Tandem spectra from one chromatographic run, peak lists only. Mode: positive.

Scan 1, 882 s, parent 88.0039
abundant (> 50 %)	87.0072, 88.0052
less abundant (10–50 %)	87.9536

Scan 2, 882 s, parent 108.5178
abundant (> 50 %)	96.0096, 87.0039
less abundant (10–50 %)	99.0133, 86.0045, 106.0153, 98.0138, 95.0120, 105.9339
low abundance (≤ 10 %)	90.9474

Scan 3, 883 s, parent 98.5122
abundant (> 50 %)	96.0108
less abundant (10–50 %)	87.0044, 97.0084
low abundance (≤ 10 %)	88.0009, 95.0111, 91.9492

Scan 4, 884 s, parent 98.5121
abundant (> 50 %)	87.0040, 96.0080
less abundant (10–50 %)	97.0082
low abundance (≤ 10 %)	90.9477, 78.0007, 86.0034, 74.9284

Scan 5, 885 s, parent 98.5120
abundant (> 50 %)	87.0037
less abundant (10–50 %)	96.0103, 86.0062, 88.0062
low abundance (≤ 10 %)	95.0116, 90.9492

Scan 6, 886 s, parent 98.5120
abundant (> 50 %)	87.0040, 96.0089
less abundant (10–50 %)	88.0073, 87.0237, 88.0270, 95.0106
low abundance (≤ 10 %)	74.9359

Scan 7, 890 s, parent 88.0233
abundant (> 50 %)	86.0061, 86.1141, 77.9996

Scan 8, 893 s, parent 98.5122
abundant (> 50 %)	96.0095, 87.0036
low abundance (≤ 10 %)	97.0091, 95.0113, 86.0045, 77.0007, 89.9642, 88.0007

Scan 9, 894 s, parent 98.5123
abundant (> 50 %)	87.0039, 96.0096
less abundant (10–50 %)	90.9491
low abundance (≤ 10 %)	86.0086, 82.9955, 95.0131, 76.9989

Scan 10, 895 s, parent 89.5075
abundant (> 50 %)	87.0041
less abundant (10–50 %)	86.0064
low abundance (≤ 10 %)	77.9982, 88.0052

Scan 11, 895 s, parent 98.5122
abundant (> 50 %)	87.0043, 96.0094
less abundant (10–50 %)	86.0055, 95.0089
low abundance (≤ 10 %)	88.0033, 90.9454, 97.0080, 77.9950, 89.9383, 96.0339

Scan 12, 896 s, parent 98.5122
abundant (> 50 %)	87.0043, 96.0093
low abundance (≤ 10 %)	86.0038, 95.0114, 97.0088, 77.9975, 88.0038, 88.9544

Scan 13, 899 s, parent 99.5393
abundant (> 50 %)	87.0059
less abundant (10–50 %)	90.9481, 86.0062, 96.0100, 78.0010
low abundance (≤ 10 %)	86.9442, 88.0042, 97.0096

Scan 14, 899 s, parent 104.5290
abundant (> 50 %)	87.0040, 96.0088
less abundant (10–50 %)	77.9992, 88.0058, 99.9491, 90.9479, 95.0109
low abundance (≤ 10 %)	97.0125, 79.9415, 84.9613

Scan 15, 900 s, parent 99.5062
abundant (> 50 %)	87.0047
less abundant (10–50 %)	96.0095, 88.0074
low abundance (≤ 10 %)	81.9367, 77.9999, 97.0049

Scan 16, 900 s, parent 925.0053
abundant (> 50 %)	922.0099
less abundant (10–50 %)	923.0140, 789.9883, 677.9730
low abundance (≤ 10 %)	565.9649, 321.9253, 247.9313, 453.9529, 657.9745, 543.9603

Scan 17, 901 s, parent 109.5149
abundant (> 50 %)	87.0044
less abundant (10–50 %)	96.0104, 97.0085
low abundance (≤ 10 %)	99.9485, 106.0178, 90.9468, 95.0095, 98.0060, 106.9960, 105.0158

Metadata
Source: Citrus sinensis
MS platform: maXis 4G
Study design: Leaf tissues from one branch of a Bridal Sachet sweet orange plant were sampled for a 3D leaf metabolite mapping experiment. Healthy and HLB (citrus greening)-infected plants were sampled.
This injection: extract: ethanol (100%); material: leaf
Study: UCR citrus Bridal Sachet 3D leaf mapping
